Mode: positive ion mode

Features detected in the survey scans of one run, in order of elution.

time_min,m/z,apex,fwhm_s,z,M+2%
11.88,253.040,2.4e1,7,-,-
11.89,498.316,1.6e1,6,-,-
11.90,139.994,3.4e1,4,-,-
11.90,140.996,2.0e1,5,-,-
11.90,130.973,1.9e1,6,-,-
11.91,529.222,6.6e1,10,1,-
11.91,128.958,2.0e1,4,-,-
11.91,113.019,1.5e1,10,-,-
11.92,101.075,1.3e1,8,-,-
11.94,141.964,4.1e1,4,-,-
11.94,223.982,1.7e1,6,-,-
11.96,679.371,2.5e1,3,-,-
11.96,142.996,2.0e1,5,-,-
11.99,545.351,2.7e1,8,-,-
11.99,130.969,1.7e1,9,-,-
11.99,356.140,1.4e1,2,-,-
11.99,165.986,1.3e1,5,-,-
12.00,445.291,2.4e1,4,-,-
12.01,401.264,3.2e1,2,-,-
12.02,115.971,2.6e1,18,-,-
12.02,440.334,2.0e1,5,-,-
12.02,380.317,2.1e1,7,-,-
12.03,143.965,3.4e1,16,-,-
12.03,140.998,2.7e1,13,-,-
12.03,158.008,1.8e1,4,-,-
12.04,356.135,1.3e1,5,-,-
12.05,141.961,4.1e1,3,-,-
12.05,112.519,1.6e1,7,-,-
12.07,158.004,2.4e1,26,-,-
12.07,476.252,1.9e1,4,-,-
12.08,424.329,1.4e1,2,-,-
12.09,141.967,5.0e1,3,-,-
12.09,186.976,2.2e1,4,-,-
12.09,117.966,1.3e1,15,-,-
12.10,337.260,4.6e1,10,-,-
12.10,619.245,4.3e1,5,1,-
12.11,128.953,2.2e1,11,-,-
12.12,130.014,1.3e1,9,-,-
12.13,275.617,1.4e1,3,-,-
12.13,650.166,2.0e1,5,-,-
12.15,596.234,1.4e1,9,-,-
12.16,476.245,1.8e1,5,-,-
12.17,518.294,5.3e1,8,-,-
12.17,653.171,3.1e1,4,-,-
12.19,703.361,1.9e1,4,-,-
12.19,165.992,1.6e1,6,-,-
12.19,591.222,1.8e1,8,-,-
12.19,595.212,1.7e1,6,-,-
12.20,113.972,3.3e1,3,-,-
12.21,370.287,3.7e1,11,-,-
12.21,384.290,3.1e1,8,-,-
12.21,297.133,2.6e1,7,-,-
12.22,128.956,1.9e1,9,-,-
12.24,595.229,1.8e1,4,-,-
12.24,182.959,1.5e1,5,-,-
12.24,165.983,1.4e1,5,-,-
12.24,480.279,2.5e1,3,-,-
12.25,361.216,4.9e1,8,-,-
12.26,384.296,3.6e1,5,-,-
12.26,158.006,2.1e1,10,-,-
12.26,140.956,1.4e1,9,-,-
12.27,361.223,6.1e1,4,-,-
12.27,371.275,1.3e1,4,-,-
12.28,143.965,3.4e1,6,-,-
12.29,415.201,4.7e1,7,-,-
12.29,277.208,2.2e1,4,-,-
12.30,335.246,4.9e1,8,-,-
12.30,434.204,1.5e1,5,-,-
12.30,125.971,1.3e1,7,-,-
12.31,130.014,1.6e1,8,-,-
12.32,489.130,1.4e1,7,-,-
12.34,415.208,4.1e1,6,-,-
12.34,112.523,2.1e1,18,-,-
12.35,158.965,4.8e1,21,-,-
12.35,113.969,4.5e1,37,-,-
12.35,321.190,2.1e1,4,-,-
12.35,154.969,1.9e1,6,-,-
12.35,111.523,4.1e1,12,-,-
12.35,261.214,1.5e1,5,-,-
12.36,115.974,2.1e1,5,-,-
12.38,184.985,4.7e1,25,-,-
12.39,130.968,1.7e1,4,-,-
12.40,128.953,2.0e1,4,-,-
12.41,140.996,2.2e1,5,-,-
12.41,496.305,1.5e1,6,-,-
12.42,165.990,1.9e1,5,-,-
12.45,481.280,5.7e1,9,-,-
12.45,101.078,1.7e1,11,-,-
12.45,125.974,1.3e1,8,-,-
12.46,263.232,2.3e1,4,-,-
12.47,545.307,1.4e1,2,-,-
12.49,113.020,2.4e1,22,-,-
12.49,141.990,2.1e1,8,-,-
12.50,412.192,3.0e1,8,-,-
12.51,182.968,3.8e1,10,-,-
12.51,289.630,2.8e1,4,-,-
12.52,288.632,2.7e1,5,-,-
12.52,137.972,1.7e1,5,-,-
12.52,550.271,1.3e1,4,-,-
12.53,205.083,1.3e1,3,-,-
